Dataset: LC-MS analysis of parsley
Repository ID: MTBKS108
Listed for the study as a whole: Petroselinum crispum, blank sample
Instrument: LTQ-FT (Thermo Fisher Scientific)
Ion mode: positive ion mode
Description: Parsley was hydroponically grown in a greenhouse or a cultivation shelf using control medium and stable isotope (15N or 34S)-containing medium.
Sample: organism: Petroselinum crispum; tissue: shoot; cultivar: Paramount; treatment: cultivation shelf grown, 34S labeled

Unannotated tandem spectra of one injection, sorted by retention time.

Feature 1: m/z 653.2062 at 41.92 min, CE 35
256.1716=8, 367.3591=6, 413.1254=8, 420.4167=4, 468.4352=4, 469.2585=6, 473.2656=5, 486.3206=16, 491.4866=5, 496.4473=6, 521.4155=46, 550.3672=11, 562.4120=5, 565.9349=5, 570.6691=4, 573.2370=7, 590.2432=4, 593.5422=4, 608.3690=5, 609.4186=12, 616.2170=13, 617.2895=17, 618.1959=6, 621.4340=7, 625.3970=8, 634.2734=47, 635.2398=100, 636.2695=7

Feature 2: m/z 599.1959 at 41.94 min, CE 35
419.0820=1, 431.1847=2, 437.0638=1, 443.2050=1, 461.2391=23, 479.1773=11, 485.2739=5, 509.3679=1, 515.1216=5, 527.2401=10, 545.1838=9, 563.2145=100, 581.1159=84

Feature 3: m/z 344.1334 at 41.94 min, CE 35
162.7984=2, 164.9740=27, 180.1131=1, 325.8712=14, 326.7432=100

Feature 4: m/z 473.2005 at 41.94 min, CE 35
149.1137=10, 161.1749=4, 177.1321=4, 189.0764=11, 207.0786=100, 225.1971=10, 231.0718=6, 248.9344=13, 261.0648=8, 294.1920=16, 295.0798=4, 320.9506=18, 324.2513=6, 383.2682=53, 384.3964=12, 387.2615=6, 412.4849=4, 413.2039=6, 421.0052=19, 428.3126=5, 429.1524=27, 435.0358=48, 436.0075=6, 437.2605=6, 442.3511=11, 454.2508=41, 455.1346=47, 456.0730=55

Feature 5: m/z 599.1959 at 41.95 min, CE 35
419.1850=1, 431.2208=1, 437.2563=1, 461.1590=15, 462.2211=2, 479.0154=8, 485.2480=3, 515.3508=3, 527.1496=9, 528.1992=1, 545.1974=7, 546.2591=1, 563.2165=90, 564.1711=13, 581.0995=100, 582.2161=16

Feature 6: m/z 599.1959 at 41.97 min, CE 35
383.1852=1, 419.1966=2, 425.3384=1, 431.2770=2, 437.2965=1, 461.2388=21, 479.0880=11, 485.1880=7, 509.1088=1, 515.0865=5, 527.2836=15, 545.1510=11, 563.2202=100, 581.1266=88

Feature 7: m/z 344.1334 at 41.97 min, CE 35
145.0245=2, 162.9632=3, 165.0702=33, 223.1570=1, 309.0168=1, 326.2675=36, 326.8855=100

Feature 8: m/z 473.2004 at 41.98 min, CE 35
149.1216=9, 161.0853=3, 189.1552=11, 204.0514=6, 207.0644=100, 225.1393=11, 231.0323=6, 248.9780=16, 260.8526=5, 286.3074=3, 294.1786=18, 295.0275=3, 311.2497=5, 320.8095=13, 324.0002=5, 383.2455=38, 384.3106=10, 387.2554=4, 420.9217=12, 429.1091=29, 434.9980=30, 436.2479=3, 437.0081=12, 442.3613=5, 453.5068=4, 454.3411=32, 455.1703=50, 456.0950=68

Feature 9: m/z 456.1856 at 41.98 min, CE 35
142.9326=7, 144.0150=3, 158.0513=3, 162.0729=2, 186.0454=8, 204.0704=57, 258.2041=2, 276.1808=9, 288.1194=1, 294.1359=100, 306.2090=10, 324.1783=17, 336.2468=5, 348.2267=2, 366.1700=14, 411.2169=3, 420.1677=2, 437.2408=3, 438.2732=19

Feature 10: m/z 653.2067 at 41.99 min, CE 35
271.2418=7, 359.4069=6, 413.2123=4, 418.3867=8, 425.1439=4, 468.2592=11, 476.2413=5, 477.3539=7, 484.2630=4, 486.3054=27, 488.2158=7, 490.3103=7, 501.3678=4, 520.2170=7, 521.3615=50, 532.9666=5, 550.4342=24, 573.5623=4, 592.9364=9, 608.7357=5, 609.3811=7, 616.4517=13, 617.2850=14, 624.4030=7, 625.3845=14, 634.4046=53, 635.4141=100, 636.4166=10

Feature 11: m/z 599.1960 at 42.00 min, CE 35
419.1207=1, 431.1705=3, 437.2540=1, 443.2629=2, 461.2143=20, 475.4261=1, 479.1863=8, 485.2555=6, 515.1494=4, 527.1197=10, 545.2651=12, 563.2255=100, 580.5635=7, 581.1825=78

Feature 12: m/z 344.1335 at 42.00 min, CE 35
146.9762=1, 162.8887=3, 165.0297=30, 180.1377=2, 223.1414=2, 324.7347=1, 325.8234=11, 326.7112=100

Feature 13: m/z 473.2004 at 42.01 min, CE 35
149.0434=10, 161.1048=3, 165.1031=3, 171.1670=3, 189.0720=13, 204.0933=6, 207.0698=100, 225.1504=12, 230.9720=9, 249.0331=14, 260.8793=4, 264.8949=3, 294.0865=25, 321.0550=9, 324.2047=5, 366.2355=4, 383.2833=14, 384.3863=5, 387.2170=3, 420.9905=4, 429.2853=18, 434.9934=13, 436.4456=9, 437.3122=10, 442.4061=3, 454.1422=23, 455.1211=54, 456.0578=85

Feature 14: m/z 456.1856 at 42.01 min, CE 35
143.0952=3, 144.0809=1, 158.1112=4, 162.0706=3, 186.1127=9, 204.1262=57, 228.1096=1, 246.0489=1, 258.1748=2, 276.2282=8, 294.1337=100, 306.1564=10, 308.3611=1, 324.2356=16, 336.1179=6, 348.2426=2, 366.2510=11, 411.2681=2, 420.2884=2, 437.1450=2, 438.2391=21

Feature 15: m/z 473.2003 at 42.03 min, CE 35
149.1016=10, 161.0961=4, 162.0215=3, 163.0242=2, 189.1009=12, 204.1338=7, 207.0612=100, 224.9470=14, 230.9003=9, 248.9013=15, 260.8401=3, 294.0644=28, 311.2897=4, 321.1055=6, 324.1325=6, 369.0913=3, 383.2538=18, 384.3855=3, 387.2609=5, 412.9809=5, 421.5078=4, 429.2990=17, 435.0154=16, 436.4904=11, 437.2196=7, 454.0416=17, 455.0295=55, 456.0480=93

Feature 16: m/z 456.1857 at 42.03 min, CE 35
143.0735=5, 144.0133=2, 158.1029=3, 162.1089=3, 186.1458=8, 204.1296=54, 258.1718=2, 276.1583=8, 294.0854=100, 306.2110=9, 324.0657=18, 336.1310=7, 348.2746=1, 366.2269=11, 411.2786=3, 420.1719=2, 438.2373=16

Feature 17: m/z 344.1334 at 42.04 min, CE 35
147.0423=1, 163.1431=2, 165.0465=31, 180.0663=1, 223.1147=3, 325.8662=15, 326.7142=100

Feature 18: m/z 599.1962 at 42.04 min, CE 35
419.2724=2, 431.2803=3, 435.2880=2, 436.2808=1, 437.1926=2, 443.1617=1, 449.2263=1, 461.1882=22, 475.3474=3, 476.3173=2, 479.1378=10, 485.1558=6, 497.3515=1, 509.1833=2, 513.1713=2, 515.1782=5, 527.2194=13, 544.6686=1, 545.3403=11, 563.1788=100, 563.8047=1, 569.4003=1, 571.4755=1, 580.4736=11, 581.1356=88, 582.3365=1

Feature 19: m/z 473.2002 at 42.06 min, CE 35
147.0897=3, 149.1332=9, 161.1103=3, 162.0644=2, 189.0520=9, 204.0742=8, 207.1183=79, 225.1561=9, 231.0352=6, 248.9919=13, 260.9431=3, 294.0907=31, 321.0392=6, 324.0299=10, 383.3524=11, 384.3776=4, 387.1864=3, 412.9823=2, 419.1076=4, 428.2317=3, 429.2825=17, 435.0833=6, 436.2259=4, 437.0560=9, 438.3333=2, 454.3837=26, 455.2288=37, 456.0981=100

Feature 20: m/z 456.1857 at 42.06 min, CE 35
143.0805=3, 144.0247=2, 158.1100=3, 162.0154=3, 186.1167=7, 204.1256=53, 258.1931=3, 276.1743=7, 288.1809=1, 294.0958=100, 306.1518=9, 324.1387=16, 336.2907=6, 348.2233=1, 366.1806=10, 393.2935=1, 411.3009=3, 420.1779=3, 437.2700=2, 438.2942=15

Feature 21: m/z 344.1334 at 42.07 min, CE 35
136.1441=6, 144.0719=3, 145.1582=3, 146.9583=6, 162.1328=5, 162.9101=15, 164.9901=100, 213.1358=11, 223.0954=68, 226.9443=5, 239.1372=3, 245.0789=3, 255.0405=11, 256.1621=9, 269.8470=6, 271.2442=3, 285.1834=8, 286.2198=5, 296.9263=3, 298.2126=9, 299.2948=6, 301.3171=5, 307.2477=3, 308.3414=5, 309.1592=4, 311.3267=3, 318.8346=4, 335.3042=6

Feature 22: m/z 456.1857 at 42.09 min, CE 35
143.1009=7, 144.1356=2, 158.1550=3, 162.0138=3, 186.0920=7, 204.0702=51, 258.2681=2, 276.1664=9, 288.2806=1, 294.1350=100, 305.2039=1, 306.2180=9, 324.1268=16, 336.2281=6, 348.1321=1, 366.2048=12, 393.2790=2, 411.2645=5, 412.2956=1, 419.5043=1, 420.3481=3, 437.1638=5, 438.2264=21

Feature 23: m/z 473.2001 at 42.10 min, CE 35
149.0928=9, 161.0873=4, 189.0082=11, 204.1062=6, 207.0644=100, 224.2008=3, 225.0276=15, 231.0943=5, 249.0673=14, 250.1418=3, 261.1201=3, 294.0410=30, 311.1757=4, 320.8690=6, 324.0464=9, 383.3872=4, 387.2915=3, 411.1637=3, 413.1670=3, 420.8820=3, 427.2335=4, 429.1610=20, 436.4173=8, 437.1520=9, 453.7036=3, 454.5472=49, 455.4857=33, 456.1846=97

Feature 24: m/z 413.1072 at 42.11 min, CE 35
127.0328=2, 215.0470=3, 230.9847=6, 233.2157=4, 237.0925=2, 244.9626=2, 249.0013=8, 251.2383=4, 255.0939=2, 259.2498=2, 272.1872=2, 287.1462=3, 289.2018=2, 294.7310=6, 332.0748=2, 349.1022=4, 350.3426=3, 351.2286=2, 353.1353=2, 365.8035=6, 367.1325=3, 368.9429=6, 376.1933=6, 377.1511=6, 385.1503=2, 394.1764=100, 395.2108=56, 403.9267=5

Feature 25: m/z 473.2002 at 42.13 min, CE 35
147.1516=4, 149.0713=6, 161.0605=4, 189.1584=14, 204.0628=8, 207.0674=100, 225.1384=10, 230.9906=6, 248.8949=17, 250.0073=2, 260.9356=3, 294.0225=27, 321.0447=3, 324.0145=9, 383.3671=4, 387.0854=3, 413.2534=4, 419.1333=3, 428.5036=4, 429.2733=20, 434.9160=5, 436.1809=4, 437.0531=10, 453.7990=5, 454.5208=36, 455.4874=61, 456.2721=94, 463.3946=3

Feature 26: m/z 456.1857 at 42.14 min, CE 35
143.0297=3, 144.0029=2, 158.0963=3, 162.0755=3, 186.1319=9, 204.0499=51, 240.1534=1, 258.0972=3, 276.1960=10, 288.1350=1, 294.1104=100, 306.2390=11, 324.2154=13, 336.2407=8, 348.2364=2, 366.0969=10, 393.1930=2, 411.2894=7, 418.0350=1, 420.2517=2, 437.3166=6, 438.2103=20, 446.4279=1, 447.3404=1

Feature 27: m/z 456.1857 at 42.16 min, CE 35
143.0818=3, 144.1115=2, 158.0842=4, 162.1017=2, 186.0425=9, 204.1358=53, 258.1582=2, 275.2672=1, 276.1568=10, 288.2811=1, 294.0853=100, 306.2624=9, 324.0547=17, 336.1682=6, 348.1971=2, 366.1818=13, 393.2081=3, 411.1734=9, 412.3440=1, 420.3339=3, 437.3606=10, 438.2546=20, 446.7307=2

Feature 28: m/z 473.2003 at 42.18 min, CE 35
147.1774=3, 149.0848=10, 161.0986=6, 165.0008=5, 189.1010=12, 204.1255=6, 207.0729=100, 225.2058=11, 230.9142=6, 248.9780=14, 250.2421=3, 291.0018=3, 294.1420=21, 311.2116=4, 320.9821=4, 323.9717=8, 384.4087=3, 387.0627=3, 419.1622=4, 420.8738=3, 426.4961=3, 427.1917=5, 429.2941=26, 435.0257=5, 437.3503=5, 454.2942=43, 455.1738=41, 456.1552=84

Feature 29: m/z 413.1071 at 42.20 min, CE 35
189.1080=3, 215.1306=5, 231.0372=8, 233.1320=3, 245.2376=3, 249.0490=6, 280.2208=3, 287.0521=14, 289.2085=6, 290.0547=5, 294.9755=16, 322.9163=3, 330.3098=5, 331.2550=4, 336.8737=3, 349.3853=5, 350.1935=4, 351.0984=3, 366.9225=13, 369.3147=19, 372.1525=3, 376.2010=6, 377.0266=11, 387.0062=3, 394.2128=98, 395.1482=100, 396.1657=4, 403.1232=4

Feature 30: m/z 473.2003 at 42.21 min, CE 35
149.1036=11, 162.1060=4, 189.1243=10, 204.1696=5, 207.0411=100, 223.1035=5, 224.2604=4, 225.0293=18, 231.0517=5, 249.0345=11, 293.3040=5, 294.1392=26, 303.2145=5, 311.2419=8, 331.2411=5, 383.3621=4, 387.2949=5, 413.1967=4, 427.1012=8, 429.2769=30, 434.9309=4, 436.2694=12, 437.3346=7, 453.8326=8, 454.4593=57, 455.3555=56, 456.1317=50, 463.3566=4

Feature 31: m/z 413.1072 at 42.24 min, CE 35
215.1760=3, 231.0594=13, 233.0290=4, 244.9698=7, 248.8627=11, 250.0702=7, 251.1211=6, 257.1478=4, 287.0229=20, 289.0761=4, 292.9266=4, 294.8664=17, 308.1549=4, 330.2901=4, 331.3769=7, 349.3843=5, 350.2964=7, 353.1228=3, 366.9944=26, 369.2376=20, 371.1014=9, 376.1331=5, 377.0993=17, 384.8193=5, 387.1078=4, 394.1413=100, 395.1978=90, 403.7126=14

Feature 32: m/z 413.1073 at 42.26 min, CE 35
231.0135=7, 244.9772=4, 247.1921=4, 248.1107=5, 249.0123=5, 251.2253=7, 287.1389=13, 289.2435=9, 294.8508=12, 311.1878=4, 325.1597=6, 330.8141=15, 338.2046=6, 340.8039=4, 350.3496=8, 351.2723=4, 366.1445=5, 367.0340=22, 369.2775=16, 376.1738=4, 377.0211=15, 384.6668=6, 394.2470=100, 395.1867=80, 395.9642=4, 396.9294=4, 403.2749=5, 404.3252=7

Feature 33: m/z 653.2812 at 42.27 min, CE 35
260.1422=5, 261.1566=4, 271.1100=2, 296.1004=2, 298.2378=2, 322.2886=5, 339.1551=11, 340.2251=6, 342.1840=2, 357.1921=22, 358.2216=4, 379.0299=2, 441.1556=12, 442.2950=9, 538.3160=5, 539.3268=2, 573.3456=3, 574.4329=2, 591.4232=2, 600.1042=2, 608.5063=2, 616.1896=2, 617.4019=13, 618.3812=10, 619.4360=2, 634.4301=32, 635.3547=100, 636.3652=16

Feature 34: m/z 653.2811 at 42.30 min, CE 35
260.2966=3, 280.1648=3, 296.3189=3, 298.2190=3, 322.0789=5, 339.1224=16, 340.1069=10, 357.1617=23, 358.2640=4, 424.1450=3, 441.2170=25, 442.3417=8, 477.0927=2, 524.3600=2, 538.3018=9, 539.4200=3, 573.2869=4, 574.2781=2, 599.2296=2, 607.4374=3, 608.3538=3, 616.3067=3, 617.2745=10, 618.3259=11, 619.3907=3, 634.3244=38, 635.2912=100, 636.2829=16

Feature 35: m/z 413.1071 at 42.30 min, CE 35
127.0955=5, 230.9464=15, 233.2073=4, 246.9891=4, 248.2811=7, 249.0462=6, 250.2678=7, 251.2167=14, 269.2790=7, 287.0974=15, 289.0661=8, 330.3945=6, 337.3557=7, 339.2585=7, 351.1137=7, 353.1890=5, 365.8823=8, 366.9307=24, 369.2486=36, 371.2326=6, 376.9601=23, 385.1292=6, 394.2590=47, 395.1405=100, 396.8928=11, 398.4022=5, 403.7732=15, 404.7398=8

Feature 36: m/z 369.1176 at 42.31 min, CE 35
144.9546=7, 176.9794=100, 203.0924=2, 207.1613=1, 350.1685=1, 351.2523=3

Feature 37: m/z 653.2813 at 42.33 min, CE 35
252.1067=2, 259.9934=6, 261.1364=5, 280.1682=3, 296.2795=3, 322.2122=4, 337.1890=2, 339.1547=20, 340.2414=9, 341.1011=2, 357.2068=31, 358.2553=5, 362.2245=2, 379.0940=2, 396.0519=2, 424.2492=2, 441.2000=28, 442.2068=9, 538.2812=11, 539.3598=3, 573.4841=4, 608.3071=2, 617.3409=9, 618.3220=8, 619.2797=4, 634.2587=33, 635.2899=100, 636.3461=8

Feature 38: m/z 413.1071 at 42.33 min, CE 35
198.8915=7, 231.0071=23, 233.1648=7, 242.8115=7, 249.1852=7, 251.1004=14, 258.9603=7, 287.0231=30, 289.2570=23, 301.2526=10, 308.2714=8, 325.2805=6, 331.2654=8, 337.3059=9, 337.9767=7, 349.0414=7, 351.2749=8, 358.9422=6, 367.1030=21, 368.3461=7, 369.3039=39, 377.2081=12, 381.1089=8, 394.4591=100, 395.2614=100, 397.3925=10, 403.4627=9, 404.3580=20

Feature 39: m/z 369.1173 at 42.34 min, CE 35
145.0525=5, 177.0306=100, 193.0548=2, 200.8461=1, 203.0912=3, 207.2198=1, 327.3491=1, 350.3144=1, 351.2356=4

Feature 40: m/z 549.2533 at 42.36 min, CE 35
175.1624=19, 193.0937=27, 201.1485=4, 211.1355=100, 301.1939=43, 321.0685=7, 323.3073=4, 328.9998=3, 338.8597=7, 341.1358=4, 369.0127=8, 373.0715=71, 386.9383=14, 416.1772=3, 417.2077=9, 438.9262=4, 463.1454=4, 483.7886=8, 503.2115=8, 505.3168=9, 513.4226=7, 517.1966=4, 519.2165=6, 521.4283=3, 530.5079=17, 531.3458=39, 533.6644=3, 539.3175=3

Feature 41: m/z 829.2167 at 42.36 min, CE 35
258.0789=2, 286.0692=8, 301.0915=100, 653.2917=2, 670.1624=1, 671.3166=4, 778.3282=1, 796.3183=6, 810.3469=1

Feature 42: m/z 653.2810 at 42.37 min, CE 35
252.1226=2, 260.0507=8, 261.1232=2, 280.2511=3, 296.1180=4, 298.2288=2, 322.1813=6, 337.2012=3, 339.2529=20, 340.1896=13, 357.2450=34, 358.2211=6, 362.2353=2, 424.1417=2, 441.2349=29, 442.2489=7, 477.3701=3, 520.1568=2, 538.2857=11, 539.2667=5, 573.4574=2, 616.2902=3, 617.4615=8, 618.3749=10, 619.2924=7, 634.3306=40, 635.2863=100, 636.4136=14

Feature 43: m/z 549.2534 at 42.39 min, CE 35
175.0761=25, 193.0540=29, 209.2647=3, 209.9991=5, 211.1054=100, 219.2316=2, 236.8605=2, 301.2472=25, 338.6610=3, 340.7510=2, 357.1852=4, 369.2896=2, 371.6746=4, 373.1576=74, 383.4470=2, 387.2472=5, 394.3171=2, 416.9182=9, 447.3557=2, 483.8599=3, 495.2819=3, 503.3089=8, 504.3709=2, 505.2219=5, 517.1276=3, 530.2805=8, 531.2892=19, 532.2619=4

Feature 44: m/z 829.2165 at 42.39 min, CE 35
258.1210=2, 268.1233=2, 286.1007=10, 301.0932=100, 653.2524=2, 671.2664=2, 796.3065=4

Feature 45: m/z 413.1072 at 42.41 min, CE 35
126.9988=10, 146.9524=6, 226.8543=6, 231.0099=27, 233.2154=6, 248.9516=22, 250.9980=14, 287.0358=24, 289.0860=22, 321.3896=5, 331.1200=8, 333.3688=6, 345.3560=6, 346.2376=9, 347.9937=7, 349.0277=6, 364.1664=6, 367.0394=9, 368.1081=7, 369.1386=36, 376.2386=6, 377.1454=9, 381.1579=7, 394.3711=79, 395.1886=100, 396.1350=7, 403.3341=7, 404.1074=16

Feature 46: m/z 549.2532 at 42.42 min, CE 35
175.1730=24, 193.0905=29, 211.1209=100, 219.2727=1, 237.2091=2, 297.1653=1, 301.1655=14, 321.2042=2, 323.2850=1, 339.1332=1, 369.3296=1, 373.1759=52, 387.2991=3, 416.7170=1, 437.9844=1, 483.2950=2, 484.8513=1, 490.1297=1, 505.4053=3, 512.3922=1, 513.2819=2, 517.2972=2, 519.4620=1, 521.4556=1, 530.6236=5, 531.3846=12

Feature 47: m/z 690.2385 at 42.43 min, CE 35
240.0787=17, 258.2308=35, 270.1358=3, 271.1114=18, 288.2083=4, 384.1873=1, 402.3481=3, 415.0707=1, 420.3143=100, 427.2787=1, 433.1165=3, 513.3035=1, 528.4183=1, 540.2688=2, 558.2400=3, 589.0356=1, 671.4409=1, 672.3261=2

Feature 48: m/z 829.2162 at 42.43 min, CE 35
258.1601=2, 286.1349=9, 301.1240=100, 463.1755=1, 653.1959=2, 671.2548=4, 778.3023=1, 796.3002=5, 810.2761=1

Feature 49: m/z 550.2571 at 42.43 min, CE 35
192.8260=17, 210.9535=49, 211.9926=21, 301.0541=44, 302.1299=68, 310.0675=35, 340.0659=27, 347.1435=18, 373.1627=36, 374.0682=35, 386.0536=19, 387.2773=24, 388.3773=27, 403.2462=35, 406.2559=21, 419.8521=25, 421.1890=26, 468.8024=20, 496.7471=18, 504.3329=18, 505.3948=17, 506.2460=24, 514.2123=38, 518.3123=23, 523.4570=15, 531.6204=100, 532.3284=82, 534.4319=20

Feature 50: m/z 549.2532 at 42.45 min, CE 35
175.1161=19, 193.0767=33, 211.0756=100, 301.1071=9, 303.0912=1, 310.3146=2, 323.1879=2, 339.1239=2, 372.3246=4, 373.1017=57, 382.0870=1, 409.0110=1, 417.0630=2, 420.0684=2, 503.1715=1, 504.3376=1, 505.3914=3, 513.3719=2, 514.4579=1, 517.3806=3, 530.2532=2, 531.2059=10, 539.2984=1, 540.6967=2

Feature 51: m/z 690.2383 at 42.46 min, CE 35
240.1740=21, 246.1217=1, 258.1777=34, 270.1482=6, 271.1793=19, 276.2528=1, 288.2891=2, 300.3087=1, 312.9358=1, 384.3147=2, 402.3334=3, 420.2638=100, 433.2226=2, 540.2900=2, 558.3566=1
